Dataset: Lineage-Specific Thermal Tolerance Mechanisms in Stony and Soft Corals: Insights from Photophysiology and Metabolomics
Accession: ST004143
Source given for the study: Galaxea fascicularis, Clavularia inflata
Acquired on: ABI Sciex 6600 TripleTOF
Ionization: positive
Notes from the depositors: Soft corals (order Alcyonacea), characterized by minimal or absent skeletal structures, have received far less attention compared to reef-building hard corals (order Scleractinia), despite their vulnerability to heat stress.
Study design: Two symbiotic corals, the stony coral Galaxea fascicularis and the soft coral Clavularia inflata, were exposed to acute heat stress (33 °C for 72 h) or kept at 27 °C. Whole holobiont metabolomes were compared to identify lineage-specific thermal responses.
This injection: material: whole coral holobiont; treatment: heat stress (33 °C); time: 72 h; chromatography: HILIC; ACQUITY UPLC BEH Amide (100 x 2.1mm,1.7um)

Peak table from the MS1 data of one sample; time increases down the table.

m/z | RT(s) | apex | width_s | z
337.074 | 240 | 1.5e6 | 4 | -
377.136 | 240 | 1.4e6 | 3 | -
280.070 | 240 | 1.4e6 | 4 | -
328.212 | 240 | 9.5e5 | 3 | -
257.128 | 240 | 8.2e5 | 3 | -
217.130 | 241 | 4.3e6 | 3 | -
180.063 | 241 | 3.1e6 | 5 | -
436.215 | 241 | 1.3e6 | 8 | -
150.078 | 242 | 3.1e6 | 13 | -
100.076 | 242 | 2.5e6 | 13 | -
209.092 | 242 | 8.1e5 | 4 | -
98.975 | 242 | 1.1e7 | 54 | -
176.092 | 243 | 4.1e6 | 9 | 1
274.140 | 243 | 9.6e5 | 5 | -
110.071 | 244 | 4.6e6 | 25 | -
368.364 | 244 | 2.5e6 | 8 | 1
800.604 | 244 | 2.0e6 | 4 | -
480.332 | 244 | 1.6e6 | 3 | -
192.102 | 244 | 9.0e5 | 4 | -
216.098 | 244 | 3.5e6 | 11 | -
170.140 | 244 | 1.3e6 | 3 | -
317.171 | 244 | 1.2e6 | 3 | -
315.196 | 245 | 1.0e7 | 7 | 1
298.274 | 245 | 4.3e6 | 3 | -
299.201 | 245 | 4.2e6 | 3 | -
433.270 | 245 | 3.8e6 | 3 | 1
279.174 | 245 | 2.1e6 | 7 | -
279.134 | 245 | 2.0e6 | 4 | -
280.264 | 245 | 1.9e6 | 3 | -
251.180 | 245 | 1.8e6 | 7 | -
274.274 | 245 | 1.7e6 | 9 | -
105.070 | 245 | 1.5e6 | 3 | -
419.254 | 245 | 1.4e6 | 5 | -
406.259 | 245 | 1.2e6 | 5 | -
271.169 | 245 | 1.2e6 | 9 | -
112.076 | 245 | 1.1e6 | 10 | -
269.190 | 245 | 1.1e6 | 5 | -
301.216 | 245 | 1.1e6 | 4 | -
397.199 | 245 | 1.0e6 | 9 | -
285.221 | 245 | 1.0e6 | 6 | -
119.086 | 245 | 1.0e6 | 3 | -
156.984 | 245 | 9.9e5 | 2 | -
145.101 | 245 | 9.3e5 | 5 | -
320.256 | 245 | 9.2e5 | 5 | -
313.180 | 245 | 8.8e5 | 4 | -
143.004 | 245 | 8.2e5 | 3 | -
95.086 | 245 | 8.1e5 | 6 | -
98.975 | 246 | 1.2e7 | 3 | -
237.079 | 246 | 1.5e6 | 6 | -
112.051 | 246 | 4.3e6 | 11 | -
249.090 | 246 | 1.5e6 | 4 | -
181.097 | 248 | 5.4e6 | 4 | 1
190.119 | 248 | 2.9e6 | 3 | -
227.139 | 248 | 1.2e6 | 9 | -
93.037 | 249 | 1.3e7 | 3 | 1
98.975 | 249 | 1.3e7 | 5 | -
489.179 | 249 | 2.1e6 | 5 | 1
97.040 | 249 | 1.0e6 | 31 | -
164.082 | 249 | 9.6e5 | 42 | -
101.008 | 250 | 9.1e5 | 26 | -
196.094 | 250 | 2.2e6 | 4 | -
539.207 | 250 | 8.2e5 | 5 | -
176.103 | 251 | 1.2e7 | 3 | -
98.097 | 251 | 4.2e6 | 4 | -
665.267 | 251 | 1.4e6 | 38 | -
159.076 | 251 | 8.6e5 | 3 | -
440.003 | 251 | 1.3e6 | 15 | -
167.055 | 251 | 1.2e6 | 59 | -
74.097 | 252 | 3.8e6 | 7 | -
215.103 | 252 | 3.7e6 | 7 | -
98.975 | 253 | 1.2e7 | 3 | -
122.071 | 253 | 5.3e6 | 43 | -
259.202 | 253 | 3.4e6 | 3 | 1
244.154 | 253 | 1.1e6 | 3 | -
165.088 | 253 | 9.8e5 | 86 | -
562.374 | 253 | 3.0e6 | 3 | 1
800.604 | 253 | 2.2e6 | 5 | -
796.621 | 253 | 2.1e6 | 3 | 1
176.128 | 253 | 2.0e6 | 4 | -
760.584 | 253 | 9.2e5 | 5 | -
758.569 | 253 | 8.3e5 | 7 | -
226.144 | 254 | 1.9e6 | 5 | -
181.061 | 254 | 1.1e6 | 9 | -
224.025 | 254 | 9.8e5 | 25 | -
234.149 | 255 | 6.5e6 | 4 | 1
298.978 | 255 | 1.2e6 | 15 | -
282.014 | 255 | 1.1e7 | 24 | 1
126.078 | 255 | 6.8e6 | 28 | 1
284.047 | 255 | 6.5e6 | 27 | 1
307.063 | 255 | 5.5e6 | 23 | 1
266.036 | 255 | 4.3e6 | 25 | 1
323.040 | 255 | 3.2e6 | 28 | -
112.062 | 255 | 3.0e6 | 77 | -
240.987 | 255 | 1.6e6 | 24 | -
398.977 | 255 | 1.6e6 | 15 | -
382.999 | 255 | 1.6e6 | 15 | 1
340.988 | 255 | 1.3e6 | 15 | -
156.102 | 255 | 1.3e6 | 5 | -
424.025 | 255 | 1.2e6 | 15 | 1
75.055 | 255 | 1.0e6 | 9 | -
